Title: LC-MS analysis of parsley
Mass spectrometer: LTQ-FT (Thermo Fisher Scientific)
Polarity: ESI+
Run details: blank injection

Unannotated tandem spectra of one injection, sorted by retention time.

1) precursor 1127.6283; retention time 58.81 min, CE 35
| m/z | rel. int. |
|---|---|
| 1112.4279 | 23 |
| 1109.5535 | 48 |
| 1108.7825 | 35 |
| 1102.4313 | 33 |
| 1085.2659 | 17 |
| 1081.2369 | 15 |
| 1071.2603 | 74 |
| 1033.3055 | 22 |
| 1014.0022 | 100 |
| 897.1910 | 19 |
| 659.8514 | 70 |
| 641.4636 | 26 |

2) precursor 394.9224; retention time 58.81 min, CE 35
| m/z | rel. int. |
|---|---|
| 377.2201 | 100 |
| 376.1831 | 24 |
| 366.3261 | 6 |
| 359.2950 | 5 |
| 358.2642 | 5 |
| 353.9654 | 5 |
| 352.8025 | 3 |
| 351.3243 | 2 |
| 349.2876 | 4 |
| 348.4033 | 4 |
| 339.0287 | 3 |
| 337.3204 | 3 |
| 335.3715 | 4 |
| 276.9793 | 4 |
| 255.1412 | 3 |
| 251.1620 | 3 |
| 237.1560 | 3 |
| 225.1270 | 2 |

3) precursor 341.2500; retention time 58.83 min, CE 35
| m/z | rel. int. |
|---|---|
| 323.2333 | 100 |
| 305.3779 | 3 |
| 299.3511 | 3 |
| 296.2844 | 3 |
| 247.2738 | 6 |
| 217.1807 | 2 |
| 160.9376 | 3 |
| 135.1181 | 5 |
| 121.1447 | 3 |
| 108.9687 | 2 |

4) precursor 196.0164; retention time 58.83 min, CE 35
| m/z | rel. int. |
|---|---|
| 179.1043 | 4 |
| 178.1988 | 9 |
| 177.1404 | 8 |
| 172.9887 | 3 |
| 161.0002 | 3 |
| 154.8698 | 100 |
| 151.9346 | 7 |
| 151.0272 | 4 |
| 139.0964 | 10 |
| 138.0424 | 82 |
| 124.0316 | 3 |
| 113.1480 | 4 |
| 110.0596 | 4 |

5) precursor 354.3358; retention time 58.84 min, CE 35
| m/z | rel. int. |
|---|---|
| 337.3156 | 4 |
| 336.2132 | 17 |
| 326.3998 | 100 |
| 313.1692 | 3 |
| 267.1486 | 2 |

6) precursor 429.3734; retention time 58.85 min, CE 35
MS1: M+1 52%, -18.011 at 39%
| m/z | rel. int. |
|---|---|
| 411.4268 | 100 |
| 410.7543 | 26 |
| 399.4122 | 8 |
| 393.3263 | 19 |
| 388.3004 | 5 |
| 383.3832 | 16 |
| 369.4143 | 5 |
| 335.3517 | 4 |
| 317.2126 | 6 |
| 289.3323 | 7 |
| 275.1877 | 15 |
| 271.2068 | 5 |
| 264.7607 | 3 |
| 261.1150 | 11 |
| 257.2305 | 7 |
| 221.2581 | 8 |
| 177.2033 | 3 |
| 175.0834 | 5 |

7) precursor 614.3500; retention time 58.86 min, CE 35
| m/z | rel. int. |
|---|---|
| 605.9742 | 29 |
| 605.0683 | 12 |
| 602.0735 | 7 |
| 597.5960 | 22 |
| 596.2694 | 100 |
| 595.4870 | 28 |
| 579.3444 | 8 |
| 573.1060 | 13 |
| 568.1677 | 24 |
| 559.2762 | 8 |
| 543.0733 | 8 |
| 472.1725 | 9 |
| 414.1315 | 15 |
| 373.3237 | 7 |
| 369.2394 | 14 |
| 358.2174 | 7 |
| 342.0493 | 15 |
| 221.0192 | 11 |

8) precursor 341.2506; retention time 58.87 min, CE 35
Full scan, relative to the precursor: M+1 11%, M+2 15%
| m/z | rel. int. |
|---|---|
| 323.3020 | 100 |
| 305.3562 | 4 |
| 299.3212 | 2 |
| 247.2951 | 5 |
| 175.0592 | 2 |
| 161.1374 | 3 |
| 149.0559 | 3 |
| 146.9104 | 2 |
| 135.1240 | 4 |
| 121.0531 | 3 |

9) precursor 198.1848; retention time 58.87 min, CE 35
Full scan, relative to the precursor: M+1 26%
| m/z | rel. int. |
|---|---|
| 180.1553 | 40 |
| 157.0636 | 50 |
| 128.1011 | 33 |
| 125.1229 | 26 |
| 121.0806 | 64 |
| 114.0767 | 38 |
| 111.0308 | 33 |
| 107.0293 | 55 |
| 100.0886 | 29 |
| 97.0567 | 89 |
| 95.0654 | 47 |
| 93.0588 | 37 |
| 83.0719 | 100 |
| 81.0356 | 42 |
| 79.0204 | 24 |
| 72.0541 | 17 |
| 68.9251 | 41 |
| 67.0073 | 18 |

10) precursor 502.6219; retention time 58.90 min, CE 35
| m/z | rel. int. |
|---|---|
| 487.2828 | 8 |
| 485.7223 | 10 |
| 485.0468 | 100 |
| 483.8610 | 19 |
| 478.3819 | 7 |
| 471.5716 | 8 |
| 467.3301 | 6 |
| 466.2692 | 16 |
| 462.1081 | 6 |
| 461.1342 | 25 |
| 457.0559 | 13 |
| 444.2054 | 8 |
| 422.8495 | 8 |
| 418.7559 | 11 |
| 396.8735 | 10 |
| 393.1413 | 6 |
| 341.2486 | 8 |
| 300.1298 | 6 |

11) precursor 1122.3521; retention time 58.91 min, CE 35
| m/z | rel. int. |
|---|---|
| 991.2971 | 14 |
| 990.2085 | 100 |
| 983.5813 | 2 |
| 970.1278 | 5 |
| 890.9702 | 12 |
| 890.1862 | 42 |
| 879.2260 | 13 |
| 878.0162 | 20 |
| 871.1520 | 2 |
| 870.2991 | 16 |
| 778.2017 | 25 |
| 766.1826 | 5 |
| 764.2751 | 3 |
| 666.9111 | 4 |
| 666.2316 | 7 |
| 646.2602 | 2 |
| 567.2328 | 5 |
| 436.0298 | 4 |

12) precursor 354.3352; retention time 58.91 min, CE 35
| m/z | rel. int. |
|---|---|
| 337.2805 | 4 |
| 336.2090 | 26 |
| 326.3941 | 100 |

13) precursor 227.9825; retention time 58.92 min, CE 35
| m/z | rel. int. |
|---|---|
| 219.1677 | 3 |
| 211.1193 | 6 |
| 210.2135 | 14 |
| 207.2394 | 8 |
| 200.2271 | 6 |
| 199.1351 | 2 |
| 192.1771 | 3 |
| 186.8716 | 100 |
| 182.1909 | 3 |
| 181.1348 | 3 |
| 140.1689 | 2 |
| 95.0917 | 2 |

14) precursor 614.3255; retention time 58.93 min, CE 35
| m/z | rel. int. |
|---|---|
| 597.3677 | 94 |
| 596.5190 | 40 |
| 595.9139 | 100 |
| 586.7642 | 14 |
| 579.1807 | 14 |
| 567.7472 | 22 |
| 559.3395 | 27 |
| 543.1517 | 19 |
| 532.8733 | 11 |
| 521.1703 | 30 |
| 518.6525 | 13 |
| 509.1006 | 19 |
| 486.4258 | 22 |
| 459.2892 | 28 |
| 429.0320 | 23 |
| 273.2536 | 14 |
| 219.0265 | 10 |
| 190.9753 | 19 |

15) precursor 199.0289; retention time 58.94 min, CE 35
| m/z | rel. int. |
|---|---|
| 181.0830 | 12 |
| 157.9366 | 100 |
| 128.0273 | 9 |
| 125.0806 | 9 |
| 120.9661 | 21 |
| 114.0159 | 11 |
| 111.0702 | 15 |
| 109.0136 | 8 |
| 107.0934 | 17 |
| 100.0652 | 9 |
| 97.0898 | 40 |
| 95.0074 | 22 |
| 93.0439 | 16 |
| 86.0131 | 10 |
| 82.9637 | 33 |
| 80.9811 | 17 |
| 72.0630 | 11 |
| 69.0268 | 21 |

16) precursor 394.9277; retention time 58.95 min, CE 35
| m/z | rel. int. |
|---|---|
| 377.4503 | 100 |
| 376.3649 | 28 |
| 358.8791 | 4 |
| 356.7491 | 3 |
| 354.1729 | 3 |
| 349.3525 | 7 |
| 337.2480 | 5 |
| 335.4044 | 3 |
| 323.2267 | 3 |
| 313.0393 | 5 |
| 307.2437 | 3 |
| 300.2457 | 5 |
| 295.2592 | 3 |
| 293.3053 | 5 |
| 223.1309 | 3 |
| 173.0492 | 3 |
| 158.9552 | 3 |
| 149.1311 | 3 |

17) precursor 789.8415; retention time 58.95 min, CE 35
| m/z | rel. int. |
|---|---|
| 787.7303 | 22 |
| 780.3831 | 71 |
| 771.8043 | 100 |
| 770.7585 | 53 |
| 751.7247 | 56 |
| 745.5129 | 56 |
| 742.8174 | 51 |
| 708.8028 | 44 |
| 695.8671 | 75 |
| 676.1801 | 58 |
| 625.6467 | 23 |
| 559.3683 | 19 |
| 515.4265 | 17 |
| 504.8751 | 47 |
| 429.3768 | 23 |
| 357.1135 | 16 |
| 302.3318 | 24 |
| 280.1953 | 17 |

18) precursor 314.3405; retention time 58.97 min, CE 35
| m/z | rel. int. |
|---|---|
| 305.2277 | 13 |
| 297.8968 | 8 |
| 297.1775 | 25 |
| 273.0411 | 100 |
| 270.2604 | 10 |
| 269.0840 | 8 |
| 268.0517 | 45 |
| 265.8690 | 8 |
| 254.2237 | 15 |
| 243.2474 | 18 |
| 213.2338 | 19 |
| 201.1563 | 11 |
| 196.8230 | 9 |
| 192.0505 | 12 |
| 187.8560 | 11 |
| 183.1914 | 10 |
| 175.8704 | 9 |
| 118.0946 | 9 |

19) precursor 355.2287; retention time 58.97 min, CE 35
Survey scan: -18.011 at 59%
| m/z | rel. int. |
|---|---|
| 337.3943 | 100 |
| 325.1832 | 3 |
| 319.3362 | 9 |
| 313.8422 | 34 |
| 309.2411 | 3 |
| 297.2490 | 3 |
| 295.1880 | 4 |
| 285.1686 | 2 |
| 266.9937 | 7 |

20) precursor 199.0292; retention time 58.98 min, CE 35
| m/z | rel. int. |
|---|---|
| 181.0117 | 10 |
| 163.0778 | 6 |
| 157.9053 | 100 |
| 128.0397 | 11 |
| 121.0949 | 15 |
| 113.9437 | 13 |
| 111.0737 | 13 |
| 107.0176 | 20 |
| 100.1004 | 7 |
| 97.0165 | 30 |
| 95.0739 | 19 |
| 92.9324 | 14 |
| 82.9984 | 27 |
| 80.9871 | 17 |
| 78.9504 | 7 |
| 72.0536 | 8 |
| 69.0153 | 14 |
| 67.0060 | 8 |

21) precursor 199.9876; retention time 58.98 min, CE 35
| m/z | rel. int. |
|---|---|
| 183.2142 | 3 |
| 182.1987 | 4 |
| 180.9731 | 2 |
| 158.8948 | 100 |

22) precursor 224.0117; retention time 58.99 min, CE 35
| m/z | rel. int. |
|---|---|
| 209.9569 | 6 |
| 208.9700 | 7 |
| 208.1064 | 33 |
| 207.1001 | 40 |
| 206.0194 | 9 |
| 205.2488 | 5 |
| 200.8273 | 9 |
| 196.2485 | 3 |
| 195.1807 | 3 |
| 186.9983 | 4 |
| 182.9734 | 100 |
| 181.9725 | 4 |
| 180.8876 | 3 |
| 165.0471 | 7 |
| 152.9548 | 17 |
| 152.0193 | 10 |
| 109.0284 | 2 |

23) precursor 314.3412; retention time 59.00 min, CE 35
| m/z | rel. int. |
|---|---|
| 296.3163 | 100 |
| 268.3151 | 3 |

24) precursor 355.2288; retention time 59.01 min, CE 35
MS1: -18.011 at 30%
| m/z | rel. int. |
|---|---|
| 346.2918 | 3 |
| 338.0884 | 2 |
| 337.3839 | 100 |
| 336.7830 | 82 |
| 331.9259 | 6 |
| 319.1337 | 10 |
| 313.8067 | 31 |
| 309.3286 | 3 |
| 296.9941 | 2 |
| 295.1529 | 2 |
| 267.0949 | 4 |
| 261.1982 | 6 |
| 243.2584 | 6 |
| 223.1253 | 2 |
| 147.0923 | 4 |

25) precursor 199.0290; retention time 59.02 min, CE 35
| m/z | rel. int. |
|---|---|
| 181.0827 | 13 |
| 157.9025 | 100 |
| 128.0408 | 16 |
| 125.0442 | 8 |
| 121.0011 | 19 |
| 114.1216 | 17 |
| 110.9498 | 18 |
| 107.0460 | 20 |
| 100.0484 | 14 |
| 97.0413 | 38 |
| 95.0021 | 16 |
| 93.0316 | 20 |
| 86.0882 | 7 |
| 83.0209 | 34 |
| 81.0203 | 21 |
| 78.9871 | 8 |
| 72.0674 | 8 |
| 68.9932 | 20 |

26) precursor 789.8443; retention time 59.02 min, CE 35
| m/z | rel. int. |
|---|---|
| 774.3081 | 32 |
| 772.2131 | 98 |
| 771.3994 | 100 |
| 764.0386 | 48 |
| 760.8351 | 27 |
| 754.2633 | 19 |
| 751.8934 | 44 |
| 747.8143 | 54 |
| 747.1993 | 34 |
| 718.5710 | 54 |
| 653.6965 | 36 |
| 644.3398 | 48 |
| 596.3721 | 50 |
| 549.0005 | 27 |
| 546.7054 | 21 |
| 538.3712 | 19 |
| 374.8760 | 34 |
| 309.2448 | 15 |

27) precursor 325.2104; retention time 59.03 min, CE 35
| m/z | rel. int. |
|---|---|
| 307.1647 | 16 |
| 269.2092 | 81 |
| 268.1506 | 100 |
| 247.2815 | 4 |
| 213.2261 | 3 |
| 212.1998 | 3 |

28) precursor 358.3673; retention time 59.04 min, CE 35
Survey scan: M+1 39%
| m/z | rel. int. |
|---|---|
| 343.3920 | 8 |
| 339.6923 | 100 |
| 337.9899 | 6 |
| 335.1610 | 7 |
| 329.7664 | 4 |
| 322.3036 | 33 |
| 321.2754 | 5 |
| 316.9419 | 31 |
| 315.2374 | 9 |
| 313.1500 | 4 |
| 312.3709 | 49 |
| 286.2987 | 16 |
| 283.0709 | 4 |
| 281.0466 | 6 |
| 275.0710 | 21 |
| 263.9528 | 4 |
| 106.0923 | 45 |
| 102.0104 | 13 |

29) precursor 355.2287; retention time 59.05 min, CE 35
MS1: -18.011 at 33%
| m/z | rel. int. |
|---|---|
| 337.3326 | 54 |
| 326.4002 | 100 |
| 319.3330 | 4 |
| 313.8130 | 13 |
| 267.1121 | 2 |

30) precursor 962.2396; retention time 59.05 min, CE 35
| m/z | rel. int. |
|---|---|
| 953.5104 | 86 |
| 943.7007 | 51 |
| 926.0406 | 20 |
| 922.5488 | 17 |
| 916.0724 | 46 |
| 896.4962 | 71 |
| 887.8488 | 27 |
| 872.1462 | 49 |
| 864.8395 | 41 |
| 410.9208 | 100 |
